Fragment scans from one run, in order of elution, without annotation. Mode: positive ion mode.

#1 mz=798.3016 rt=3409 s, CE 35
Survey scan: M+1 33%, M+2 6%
(275.2615,5%) (343.1702,11%) (489.2898,6%) (507.2988,8%) (548.1960,4%) (576.3255,11%) (594.2932,4%) (633.3852,12%)
(634.4232,10%) (651.4005,100%) (652.3536,19%) (669.3140,27%) (670.3903,5%) (705.3488,4%) (723.3323,7%) (762.3896,14%)
(780.3687,75%) (781.4697,15%)

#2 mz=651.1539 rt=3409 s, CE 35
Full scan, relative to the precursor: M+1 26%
(271.0732,100%) (403.2573,2%) (433.1705,6%) (475.2092,4%) (501.2495,1%) (519.1330,58%) (565.1935,5%) (632.5347,2%)
(633.4586,3%)

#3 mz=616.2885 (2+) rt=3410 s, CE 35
(215.0431,8%) (231.1516,9%) (257.0732,19%) (277.1404,27%) (308.1390,6%) (437.2683,100%) (438.1919,5%) (455.2100,54%)
(468.3063,4%) (469.4608,5%) (473.3533,13%) (523.3451,7%) (540.9424,5%) (541.6203,12%) (565.3663,6%) (566.3454,9%)
(597.8355,43%) (598.4432,83%)

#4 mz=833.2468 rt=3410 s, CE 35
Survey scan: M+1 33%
(271.1044,74%) (313.1954,1%) (355.0924,2%) (433.2095,13%) (434.2727,1%) (475.1369,2%) (501.3024,4%) (519.2206,100%)
(520.1989,2%) (561.3069,1%) (585.3139,3%) (685.3412,3%) (703.4234,1%) (747.3580,1%) (800.4005,1%) (814.2184,3%)
(814.8987,2%) (815.5132,3%)

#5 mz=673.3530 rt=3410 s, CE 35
(244.1869,4%) (371.3470,3%) (373.2959,35%) (389.3837,4%) (466.4822,2%) (483.4603,5%) (485.5607,3%) (500.4334,5%)
(501.3353,7%) (509.8724,5%) (510.4725,14%) (517.3801,68%) (527.4135,16%) (529.4410,2%) (545.4481,4%) (629.4526,3%)
(639.5483,6%) (656.3823,100%)

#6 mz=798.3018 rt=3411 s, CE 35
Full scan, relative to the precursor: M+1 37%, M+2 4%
(259.1864,5%) (275.1709,6%) (343.2081,7%) (489.2994,6%) (507.3274,7%) (548.3367,4%) (576.3123,15%) (594.3181,7%)
(633.3488,10%) (634.4357,12%) (651.4022,100%) (652.3669,21%) (669.2932,32%) (670.3797,7%) (723.3382,9%) (762.4157,14%)
(780.3835,75%) (781.3993,15%)

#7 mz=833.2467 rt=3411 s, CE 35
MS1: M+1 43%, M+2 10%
(271.1582,64%) (313.0132,1%) (433.1702,9%) (475.2477,2%) (501.2399,2%) (519.1909,100%) (520.1582,3%) (567.3899,1%)
(585.4514,4%) (685.4685,1%) (703.0274,1%) (747.4998,1%) (814.2966,4%) (815.2500,2%)

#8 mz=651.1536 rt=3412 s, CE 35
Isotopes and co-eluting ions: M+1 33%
(271.1094,100%) (403.1915,3%) (433.1243,5%) (475.2294,5%) (501.1658,1%) (519.1675,60%) (565.2895,5%) (607.1728,1%)
(632.2875,1%) (633.3456,4%)

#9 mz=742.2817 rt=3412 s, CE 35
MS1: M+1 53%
(449.2027,4%) (492.3267,5%) (510.2792,2%) (577.2871,3%) (594.3225,4%) (595.4103,61%) (611.4070,2%) (612.4948,9%)
(613.3854,13%) (649.2910,4%) (666.3856,3%) (667.3172,5%) (705.3170,1%) (706.3389,4%) (722.8425,1%) (723.7154,21%)
(724.3622,100%)

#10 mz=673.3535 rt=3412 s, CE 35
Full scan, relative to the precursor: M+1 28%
(371.4086,3%) (373.3410,42%) (466.4404,3%) (468.5149,3%) (482.4302,3%) (483.3706,8%) (484.5046,3%) (494.4989,3%)
(500.4526,6%) (501.4219,8%) (510.4124,19%) (517.3859,67%) (527.4398,15%) (545.4730,4%) (639.4185,5%) (654.9763,5%)
(655.9152,5%) (656.5789,100%)

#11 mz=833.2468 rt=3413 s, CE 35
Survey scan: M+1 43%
(271.0748,71%) (272.0961,1%) (313.1774,2%) (355.1364,1%) (433.1422,8%) (475.1757,3%) (501.2669,2%) (519.1264,100%)
(520.1362,1%) (567.2512,1%) (584.6119,1%) (585.4562,5%) (703.5246,1%) (800.4473,1%) (814.2637,2%) (815.3320,3%)

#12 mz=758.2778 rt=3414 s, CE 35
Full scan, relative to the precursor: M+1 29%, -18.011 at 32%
(353.1119,1%) (355.1804,1%) (433.4448,2%) (490.4381,1%) (508.5983,1%) (526.2360,4%) (565.4720,3%) (593.4127,16%)
(609.7032,2%) (611.2740,87%) (628.3937,7%) (629.4049,19%) (665.5773,1%) (683.4820,5%) (722.3193,57%) (727.1275,1%)
(740.2864,100%)

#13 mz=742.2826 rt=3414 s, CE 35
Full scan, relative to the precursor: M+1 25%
(417.2947,1%) (443.3398,1%) (449.2625,3%) (492.2377,3%) (510.2743,2%) (577.4196,3%) (594.2617,3%) (595.3129,63%)
(611.2485,1%) (612.3425,7%) (613.3627,12%) (649.3562,6%) (666.3642,2%) (667.4326,4%) (706.3318,3%) (723.7202,17%)
(724.3495,100%) (725.3799,1%)

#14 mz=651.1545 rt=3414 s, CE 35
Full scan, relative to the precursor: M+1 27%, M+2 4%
(271.0790,100%) (313.1976,1%) (403.1795,3%) (433.1835,5%) (475.2415,4%) (501.1138,1%) (519.1295,66%) (565.1724,5%)
(605.2263,1%) (607.2172,1%) (632.2458,1%) (633.3129,4%) (634.3459,1%)

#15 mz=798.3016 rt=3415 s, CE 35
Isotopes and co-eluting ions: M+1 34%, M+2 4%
(343.2280,12%) (508.3665,8%) (577.3022,21%) (578.2781,15%) (634.3814,18%) (635.4138,14%) (651.4038,26%) (652.3749,100%)
(653.3987,86%) (669.2629,9%) (670.3712,38%) (671.3463,31%) (724.2513,13%) (725.3645,10%) (763.3456,11%) (764.3752,15%)
(781.3620,99%) (782.3449,95%)

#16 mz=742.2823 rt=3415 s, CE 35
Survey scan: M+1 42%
(443.1478,1%) (444.2590,1%) (449.1722,3%) (492.3285,3%) (510.3050,2%) (577.3516,2%) (594.7186,9%) (595.3352,46%)
(612.4594,9%) (613.3419,8%) (649.3017,4%) (666.4105,2%) (667.3383,3%) (706.3604,2%) (724.2496,100%)

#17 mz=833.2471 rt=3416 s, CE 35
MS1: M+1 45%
(271.0873,53%) (272.0967,6%) (313.1829,1%) (433.1296,9%) (475.1627,3%) (501.1095,1%) (519.1663,100%) (520.1640,16%)
(567.3687,2%) (585.2964,3%) (586.2830,2%) (815.3758,2%)

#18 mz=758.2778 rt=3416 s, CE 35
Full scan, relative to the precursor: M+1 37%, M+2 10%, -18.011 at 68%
(281.0727,2%) (365.3845,1%) (433.0500,2%) (490.1249,3%) (503.1056,2%) (508.2693,5%) (526.3518,4%) (565.3094,4%)
(575.2868,1%) (593.3876,13%) (611.3295,78%) (628.4356,5%) (629.2009,20%) (682.8040,1%) (683.4315,4%) (722.3722,61%)
(739.7701,15%) (740.3845,100%)

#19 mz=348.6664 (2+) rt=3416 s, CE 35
(129.9604,17%) (161.0907,8%) (179.0695,24%) (188.9878,13%) (257.1597,10%) (308.0947,94%) (309.2296,7%) (317.1287,17%)
(317.7967,6%) (332.9184,8%) (340.0925,17%) (362.4095,6%) (372.2969,8%) (379.3530,20%) (389.3200,100%) (390.3383,16%)
(423.3892,13%) (567.3448,20%)

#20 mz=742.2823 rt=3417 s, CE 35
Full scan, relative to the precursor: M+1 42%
(417.4346,1%) (449.3246,2%) (492.2408,3%) (493.3571,1%) (510.4213,3%) (577.3181,2%) (578.4417,2%) (595.3276,50%)
(596.3160,33%) (613.2615,12%) (614.3417,8%) (649.3128,4%) (650.4127,3%) (667.4093,3%) (668.3911,1%) (707.4920,2%)
(724.2895,100%) (725.3275,76%)

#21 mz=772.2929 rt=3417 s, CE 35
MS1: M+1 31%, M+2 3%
(274.0777,2%) (575.3262,4%) (589.2014,4%) (593.2307,20%) (607.2335,11%) (610.7418,3%) (611.4208,7%) (624.8027,7%)
(625.4184,41%) (636.3576,34%) (643.3589,22%) (697.3419,8%) (718.1900,10%) (722.2710,33%) (736.2217,19%) (739.7716,5%)
(740.3981,38%) (754.2173,100%)

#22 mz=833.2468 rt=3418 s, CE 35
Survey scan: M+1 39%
(271.1040,57%) (272.1530,4%) (313.1895,1%) (433.1036,8%) (434.1371,1%) (475.2850,3%) (501.3257,2%) (519.2169,100%)
(520.2348,11%) (567.1780,1%) (585.3301,4%) (815.2838,2%)

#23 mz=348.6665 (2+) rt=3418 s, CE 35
(130.0377,16%) (161.0624,7%) (179.0401,22%) (189.1439,11%) (242.9583,7%) (257.2008,11%) (308.1387,91%) (311.3785,11%)
(317.2581,28%) (332.6443,8%) (340.2314,26%) (362.4726,6%) (372.4254,7%) (379.3563,21%) (389.3364,100%) (390.3846,18%)
(423.3088,15%) (567.4014,20%)

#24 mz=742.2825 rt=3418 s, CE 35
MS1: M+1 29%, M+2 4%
(417.2460,1%) (449.2425,2%) (450.3130,2%) (492.2498,3%) (493.2911,2%) (510.2756,2%) (578.3638,2%) (595.2914,44%)
(596.3362,46%) (613.2685,11%) (614.4522,7%) (649.2897,3%) (650.4557,4%) (667.3911,2%) (668.5438,2%) (707.3641,2%)
(724.3626,89%) (725.3919,100%)

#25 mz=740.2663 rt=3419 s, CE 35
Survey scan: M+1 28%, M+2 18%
(433.3118,7%) (437.0947,1%) (443.2401,35%) (447.2726,1%) (465.2537,4%) (491.4352,1%) (508.2300,8%) (566.3665,3%)
(575.3247,4%) (593.3105,36%) (594.1369,2%) (611.2695,100%) (647.3409,4%) (665.4293,32%) (676.8958,1%) (704.5047,4%)
(722.2440,32%) (723.1740,2%)

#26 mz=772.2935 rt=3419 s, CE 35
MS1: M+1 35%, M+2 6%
(490.2969,2%) (507.3837,3%) (575.4179,4%) (589.4661,3%) (593.3205,28%) (607.2641,11%) (611.3542,13%) (625.3150,45%)
(636.2984,46%) (643.2798,20%) (679.3664,4%) (697.3743,12%) (718.2903,13%) (722.3207,39%) (736.3919,22%) (740.3947,42%)
(753.7100,17%) (754.3976,100%)

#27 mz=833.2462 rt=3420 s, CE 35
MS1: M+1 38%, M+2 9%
(271.1164,60%) (272.1087,5%) (433.1699,8%) (475.1596,2%) (501.1892,1%) (519.1661,100%) (520.2830,12%) (561.1765,1%)
(567.2916,1%) (585.3083,4%) (586.4288,1%) (815.3154,2%)

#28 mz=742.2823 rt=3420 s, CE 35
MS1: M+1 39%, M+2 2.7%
(449.3683,3%) (450.2858,1%) (492.2900,4%) (493.2678,2%) (510.2452,2%) (577.3810,1%) (578.4124,2%) (595.3197,52%)
(596.3237,41%) (613.3260,12%) (614.3012,7%) (649.4766,4%) (650.4503,4%) (667.4426,4%) (668.4536,3%) (706.3515,2%)
(724.3365,100%) (725.3016,93%)

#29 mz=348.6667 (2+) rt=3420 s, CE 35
(129.9633,15%) (161.0981,6%) (179.0245,25%) (189.0312,12%) (243.0649,6%) (257.0685,14%) (308.1011,87%) (317.2653,26%)
(332.6885,8%) (340.0900,21%) (362.3997,6%) (372.3195,8%) (379.2753,18%) (389.3303,100%) (390.2655,20%) (423.3018,13%)
(567.3575,23%) (568.4943,6%)

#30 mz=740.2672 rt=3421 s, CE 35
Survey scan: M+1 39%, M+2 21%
(433.1970,7%) (437.3469,2%) (443.1328,27%) (465.2051,2%) (482.2870,1%) (491.2134,1%) (508.2265,7%) (557.2963,2%)
(565.5004,2%) (566.2900,3%) (570.2142,1%) (575.3720,3%) (593.2678,38%) (611.2589,100%) (647.3589,3%) (665.3876,31%)
(704.4308,5%) (722.2488,43%)

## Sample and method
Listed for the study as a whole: Petroselinum crispum, blank sample
MS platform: LTQ-FT (Thermo Fisher Scientific)
Run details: tissue: root; cultivar: Paramount; treatment: cultivation shelf grown; organism: Petroselinum crispum
Project: LC-MS analysis of parsley
Repository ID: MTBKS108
